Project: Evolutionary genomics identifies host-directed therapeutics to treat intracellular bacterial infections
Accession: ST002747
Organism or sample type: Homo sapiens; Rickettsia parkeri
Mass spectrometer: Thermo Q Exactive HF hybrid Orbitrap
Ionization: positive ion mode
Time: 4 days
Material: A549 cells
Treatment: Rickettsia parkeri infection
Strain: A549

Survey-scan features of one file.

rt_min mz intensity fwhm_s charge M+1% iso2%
6.29 1576.2254 1.6e8 6 1 97 52
6.29 811.6688 1.5e8 6 1 52 -
6.29 301.7893 1.4e7 4 - - -
6.29 818.5909 1.4e7 13 - - -
6.30 1542.1785 1.2e7 8 1 78 40
6.33 788.5496 1.3e7 7 - - -
6.34 1558.1779 2.9e7 4 1 96 50
6.36 740.5590 1.6e7 5 1 60 18
6.37 796.5847 2.1e7 5 1 57 -
6.38 814.6322 7.1e8 8 1 51 14
6.38 770.5699 3.6e8 5 1 49 12
6.38 1540.1314 2.2e7 3 1 94 50
6.38 1584.1945 1.3e7 4 1 103 -
6.38 760.6215 8.5e7 5 1 45 11
6.38 844.6069 2.3e7 11 1 50 17
6.39 798.6372 2.4e8 5 1 55 14
6.40 584.5253 3.6e7 4 1 44 9
6.40 524.5406 2.6e7 4 1 42 8
6.41 772.6217 7.3e7 6 1 49 13
6.42 777.6201 1.1e7 6 - - -
6.42 660.5566 1.6e7 6 1 46 13
6.43 610.5410 5.8e7 9 1 40 9
6.43 720.5544 2.8e7 5 1 44 11
6.44 776.6165 2.2e7 6 - - -
6.45 824.6526 7.1e7 7 1 51 14
6.45 778.5752 4.5e7 5 1 50 -
6.45 822.6366 3.3e7 12 1 60 -
6.45 566.5511 1.4e7 5 1 40 9
6.46 811.6695 1.9e8 5 1 51 14
6.46 796.6220 1.9e8 4 1 50 -
6.48 840.6479 1.4e8 10 1 52 16
6.48 786.6380 3.2e7 9 1 46 -
6.48 785.6545 3.3e7 5 - - -
6.50 802.6321 4.2e7 13 1 50 15
6.50 1500.1370 1.6e7 5 1 94 51
6.50 746.5703 6.3e8 6 1 46 12
6.50 605.5506 1.7e7 6 1 47 -
6.51 754.5748 9.5e7 7 1 48 -
6.51 1492.1317 5.7e7 4 1 93 47
6.52 799.6706 1.3e8 5 1 53 15
6.52 773.6550 1.3e7 2 - - -
6.54 746.6055 7.9e7 5 1 49 -
6.54 831.6956 1.4e7 5 - - -
6.55 866.6636 2.8e7 12 - - -
6.55 780.5902 2.5e7 13 - - -
6.55 848.6530 1.5e7 5 1 56 -
6.55 822.6003 1.2e7 7 - - -
6.55 796.5853 1.1e7 5 1 55 -
6.56 798.6375 2.1e8 5 1 44 -
6.57 636.5566 1.6e7 11 1 46 11
6.57 867.6669 1.6e7 13 - - -
6.60 772.6217 6.5e8 6 1 49 -
6.60 1265.8459 1.1e7 5 1 77 37
6.60 1544.2371 1.7e7 4 1 102 88
6.62 1520.2368 2.4e7 4 1 94 77
6.64 748.6219 6.2e8 6 1 48 13
6.64 1496.2366 1.4e7 4 1 106 51
6.64 799.6708 1.6e7 5 - - -
6.65 828.6477 1.9e7 8 1 25 -
6.66 1523.2540 1.5e7 5 1 46 15
6.67 803.6652 2.3e7 5 1 53 17
6.67 781.5937 1.4e7 12 1 49 -
6.68 565.5670 4.4e7 6 1 39 10
6.69 754.5749 1.6e8 5 1 50 -
6.69 666.6875 1.6e7 6 1 49 15
6.69 652.6718 1.5e7 6 1 48 11
6.70 774.6374 8.0e8 7 1 49 13
6.70 1548.2678 2.4e7 5 1 92 48
6.70 1528.2060 1.4e7 5 1 96 46
6.73 892.6794 1.6e7 7 1 58 20
6.74 796.6192 2.0e7 6 1 51 -
6.76 644.5617 5.9e7 5 1 46 11
6.76 824.6530 3.0e7 7 1 49 -
6.76 850.6688 2.0e7 6 1 50 17
6.77 829.6812 2.6e7 6 1 57 17
6.77 627.5352 2.1e7 4 1 46 10
6.77 649.5168 1.1e7 3 1 56 13
6.78 670.5772 1.2e7 4 1 48 24
6.80 800.6531 2.2e8 6 1 51 14
6.81 835.6666 1.5e7 8 1 51 16
6.82 730.5749 1.2e8 6 1 47 -
6.83 1543.2521 1.7e7 5 1 97 50
6.85 798.6010 1.7e7 6 1 54 -
6.85 813.6848 1.5e9 6 1 53 15
6.89 787.6694 3.9e8 6 1 51 14
6.89 790.6323 3.4e7 5 1 53 14
6.91 636.5567 1.1e7 6 1 43 -
6.92 872.6381 1.6e7 9 1 56 16
6.92 839.7008 4.7e7 7 1 55 16
6.92 756.5906 2.9e7 7 1 51 -
6.92 818.6528 2.6e7 7 1 25 -
6.92 846.6222 2.0e7 6 1 53 13
6.92 732.5860 1.4e7 13 1 42 11
6.93 548.5042 1.0e8 4 1 38 8
6.96 829.6799 1.3e7 6 1 51 -
6.97 816.6482 1.9e8 7 1 50 -
6.98 842.6639 1.8e8 7 1 53 16
6.99 892.6794 1.1e7 6 1 56 -
7.01 646.5773 1.9e7 4 1 48 13
7.01 586.5412 1.5e7 3 1 40 8
7.02 788.6523 1.3e7 7 1 49 -
7.04 868.6794 7.1e7 9 1 53 17
7.04 617.5119 4.0e7 5 1 42 10
7.05 612.5567 1.3e8 5 1 41 9
7.05 339.2893 1.7e7 6 1 23 -
7.05 577.5191 1.2e7 5 1 39 -
7.06 662.5723 1.2e8 4 1 47 12
7.07 826.6710 5.0e7 13 1 50 15
7.07 667.5276 2.0e7 5 1 42 11
7.08 638.5723 1.0e8 6 1 44 11
7.09 815.7004 8.8e7 6 1 54 15
7.10 643.5276 2.2e7 7 1 49 -
7.10 790.6886 1.6e7 6 - - -
7.13 810.6824 3.3e7 6 1 54 15
7.13 789.6855 3.0e7 6 - - -
7.16 774.6013 1.2e7 9 1 51 13
7.17 782.6065 2.3e7 5 1 51 14
7.17 784.6667 1.4e7 5 1 52 14
7.17 894.6950 1.4e7 9 1 58 17
7.18 827.7023 4.9e7 5 1 57 16
7.20 800.6168 2.1e7 9 1 42 -
7.21 801.6866 1.5e8 5 1 53 15
7.21 852.6844 1.1e7 6 1 52 -
7.22 646.6138 3.1e7 5 1 44 12
7.23 800.6539 3.7e7 7 - - -
7.24 826.6700 2.3e7 8 1 40 -
7.30 776.6534 3.7e7 5 1 48 13
7.32 831.6955 6.2e7 5 1 53 16
7.32 814.6773 1.6e7 5 1 46 -
7.35 802.6690 1.4e8 7 1 51 14
7.36 828.6837 3.5e7 8 1 55 16
7.38 646.6139 1.5e7 5 1 46 12
7.38 593.5985 1.2e7 5 1 43 8
7.39 664.5881 2.3e7 6 1 45 10
7.43 822.6740 1.8e7 7 1 56 14
7.45 672.5930 1.1e7 5 1 46 14
7.47 758.6061 2.1e7 6 1 47 -
7.50 841.7157 1.4e8 5 1 55 17
7.52 844.6791 8.0e7 8 - - -
7.55 815.7005 1.2e9 6 1 54 15
7.55 845.6820 4.3e7 9 1 33 7
7.55 874.6542 1.3e7 7 1 48 15
7.57 870.6950 1.8e8 6 1 55 17
7.57 837.6821 3.3e7 7 1 50 15
7.58 664.5880 9.6e7 5 1 44 11
7.59 669.5432 1.5e7 3 1 46 12
7.60 896.7108 5.5e7 6 1 58 18
7.60 664.6239 1.6e7 4 1 44 -
7.63 581.5509 3.0e7 4 1 41 9
7.64 828.6930 1.5e8 5 1 56 16
7.64 603.5329 1.8e7 6 1 41 8
7.64 598.5775 1.2e7 5 1 47 10
7.65 810.6821 2.7e7 5 1 53 16
7.65 850.6747 1.7e7 6 1 52 -
7.69 640.5881 2.1e7 7 1 43 11
7.71 645.5436 1.7e7 5 1 43 10
7.73 666.6036 1.5e7 9 1 46 13
7.76 817.7162 2.6e7 6 1 55 15
7.76 828.6477 1.2e7 8 1 52 15
7.76 670.6112 2.3e7 6 1 46 13
7.79 648.6293 1.1e8 6 1 46 11
7.79 630.6188 3.2e7 6 1 48 -
7.80 812.6980 4.7e7 6 1 55 17
7.82 622.6139 2.9e7 5 1 43 9
7.82 632.6342 2.3e7 5 1 44 11
7.82 834.6797 1.5e7 7 1 54 16
7.86 829.7191 2.3e7 6 1 56 16
7.96 830.6998 1.7e7 8 1 54 17
8.13 872.7108 2.7e7 10 1 56 18
8.14 666.6399 3.1e7 5 1 47 12
8.14 648.6295 1.6e7 9 1 46 -
8.14 636.6295 1.5e7 5 1 46 9
8.14 688.6218 1.2e7 6 1 48 12
8.17 898.7264 4.8e7 6 1 60 18
8.17 843.7320 2.4e7 6 1 57 16
8.41 676.6605 1.6e7 6 1 49 12
8.44 632.6344 3.4e7 5 1 45 -
8.44 650.6450 1.1e8 5 1 47 11
8.44 673.6301 1.5e7 6 1 24 5
8.45 751.7653 1.3e7 6 1 55 15
8.47 672.6268 3.1e7 6 - - -
8.47 634.6498 2.4e7 10 1 43 10
8.79 900.7422 1.3e7 6 1 56 19
9.01 636.6658 2.2e7 5 1 47 10
9.20 1364.9602 1.7e7 6 1 82 39
9.20 764.6765 1.5e7 9 1 51 15
9.23 1390.9760 8.5e7 6 1 85 41
9.23 791.6954 1.4e7 12 1 36 -
9.26 790.6922 2.4e7 12 - - -
9.31 1416.9907 5.8e7 7 1 86 40
9.38 1444.0098 1.9e7 8 1 49 15
9.40 866.7236 2.4e7 8 1 59 -
9.40 1443.0061 2.2e7 8 - - -
9.44 816.7078 1.5e7 21 1 59 -
9.45 892.7389 3.2e7 11 1 63 -
9.52 885.6727 1.3e7 5 1 63 24
9.53 950.7959 1.8e7 5 1 74 25
9.53 964.8116 1.5e7 5 1 75 33
9.53 863.6917 3.6e7 5 1 72 25
9.53 908.7491 1.8e7 6 1 66 22
